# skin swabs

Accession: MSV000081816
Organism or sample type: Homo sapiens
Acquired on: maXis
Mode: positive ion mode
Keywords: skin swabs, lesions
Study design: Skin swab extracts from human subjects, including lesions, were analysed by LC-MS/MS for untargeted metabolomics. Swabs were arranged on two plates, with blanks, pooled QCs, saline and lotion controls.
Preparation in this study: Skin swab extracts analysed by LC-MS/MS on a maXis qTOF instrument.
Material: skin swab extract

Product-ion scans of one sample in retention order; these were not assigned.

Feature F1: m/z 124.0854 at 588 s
<x>123.0931 124.0868 124.1193</x>
<int>13 100 2</int>

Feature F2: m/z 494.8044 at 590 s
<x>172.8625 180.0776 228.1201 237.1114 245.0633 253.1352 262.0454 273.7952 284.9243 288.8025 309.8126 318.7921 336.7965 337.8018 363.8004 365.9899 381.8061 427.8000 445.9977 452.1978 453.7983 469.8009 471.7882 472.0891 473.9117 476.9565 489.8083 492.3466</x>
<int>27 17 31 20 19 16 20 23 19 19 17 47 25 25 17 16 25 18 19 15 21 20 35 15 21 18 100 19</int>

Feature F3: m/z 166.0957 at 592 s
<x>124.0861 147.9509 150.0430 166.0944</x>
<int>26 12 28 100</int>

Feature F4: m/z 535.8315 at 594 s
<x>172.8602 183.0765 189.9523 199.8725 216.8709 228.1208 272.8083 282.2763 296.0768 318.7925 322.1759 336.8123 337.8055 352.8128 363.7893 379.7847 381.7990 408.7909 417.7867 426.7997 453.7862 469.7486 471.7921 487.8131 489.8052 496.8283 507.8159 512.8203</x>
<int>26 16 14 15 16 34 14 85 15 59 15 23 14 14 38 37 29 41 14 48 40 17 53 37 100 14 14 22</int>

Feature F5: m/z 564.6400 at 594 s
<x>79.0974 140.0731 182.0672 226.1027 228.1204 228.2184 253.0387 297.1295 298.3386 309.1777 309.3146 309.7956 310.3073 315.7957 336.9809 389.0362 389.7230 395.1766 399.1801 460.9026 511.0645 522.6754 539.7918 540.8473 562.0972 562.5162 564.6402</x>
<int>5 9 9 12 65 3 8 8 11 9 9 9 12 8 8 10 9 4 6 11 8 7 5 12 11 4 100</int>

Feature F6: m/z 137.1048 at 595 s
<x>80.9539 137.1056</x>
<int>17 100</int>

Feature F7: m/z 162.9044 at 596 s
<x>121.0753 129.9810 143.9562 162.9076</x>
<int>100 35 52 42</int>

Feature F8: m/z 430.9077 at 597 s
<x>158.9612 226.9532 240.1303 254.0060 268.0675 285.0283 290.3353 296.8627 309.0914 361.7966 362.9279 405.3304 428.3337 429.1950 429.3185</x>
<int>37 100 11 4 14 14 4 16 13 15 25 25 15 15 24</int>

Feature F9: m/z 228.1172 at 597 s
<x>100.9602 103.9599 114.9479 116.9490 118.9670 137.9653 141.9825 142.9890 143.8976 143.9556 144.9606 145.9546 158.9611 158.9815 159.9461 162.0042 163.9660 168.1762 184.8864 185.2111 185.9881 186.9787 188.9793 200.0956 204.9874 212.1140 217.9572 228.1197</x>
<int>19 10 9 6 11 16 19 7 9 17 8 33 16 9 8 14 29 7 9 7 7 13 9 7 11 8 12 100</int>

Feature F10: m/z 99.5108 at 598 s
<x>78.9992 79.9970 83.9955 84.9952 87.0004 88.0042 89.0016 91.0084 94.9029 97.0094 97.9722 98.0079</x>
<int>7 19 10 8 14 79 8 25 10 100 8 25</int>

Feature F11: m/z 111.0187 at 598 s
<x>79.0029 82.9949 87.0043 88.0039 89.0019 90.0059 91.0090 93.0029 97.0111 97.9525 98.0118 98.9601 99.0132 100.0137 101.0090 106.0133 109.0184 111.0203</x>
<int>1 1 7 9 8 2 5 2 10 3 1 2 8 26 2 6 8 100</int>

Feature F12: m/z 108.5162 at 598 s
<x>76.9988 77.9972 87.0039 89.0091 90.9474 96.0064 98.0131 100.0078</x>
<int>6 100 55 33 26 23 51 8</int>

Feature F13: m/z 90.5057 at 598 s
<x>77.9961 78.9976 79.0566 82.9961 87.0034 88.0032 88.9969</x>
<int>12 22 7 7 100 59 13</int>

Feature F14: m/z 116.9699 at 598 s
<x>74.9374 76.9345 85.9447 94.9431 106.0213 108.9706 114.9567 116.9720</x>
<int>6 12 6 8 18 9 12 100</int>

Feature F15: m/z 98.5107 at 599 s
<x>74.9378 77.0004 77.9994 78.9969 81.9360 82.9951 83.9976 86.0047 87.0040 88.0049 90.0075 90.9478 95.0816 96.0097 97.0103</x>
<int>6 6 16 5 4 17 6 7 100 9 4 4 4 27 9</int>

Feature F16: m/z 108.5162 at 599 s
<x>77.9973 81.9373 82.9957 86.0058 87.0037 87.1119 90.1049 90.8998 90.9477 96.0085 96.9622 96.9957 97.9529 98.0165 99.0156 99.0946 99.9432 100.9429</x>
<int>15 9 11 26 100 3 6 13 16 16 9 17 10 35 24 7 12 13</int>

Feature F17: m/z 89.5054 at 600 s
<x>77.9979 78.9964 79.0171 82.9967 86.0030 87.0042 88.0019</x>
<int>17 4 3 12 7 100 3</int>

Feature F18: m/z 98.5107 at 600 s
<x>74.9359 77.9981 78.0197 82.9966 86.0049 87.0037 88.0034 89.9633 91.9489 92.9483 96.0093 97.0094</x>
<int>5 32 5 5 4 100 5 4 4 3 38 10</int>

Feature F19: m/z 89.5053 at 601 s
<x>77.9993 81.9356 82.9969 87.0040</x>
<int>17 3 4 100</int>

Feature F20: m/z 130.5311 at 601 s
<x>78.9969 85.0370 90.9067 109.0219 110.0185 111.0224 111.9642 113.0779 113.9652 119.0130 119.9451</x>
<int>55 33 38 39 49 52 36 45 100 33 30</int>
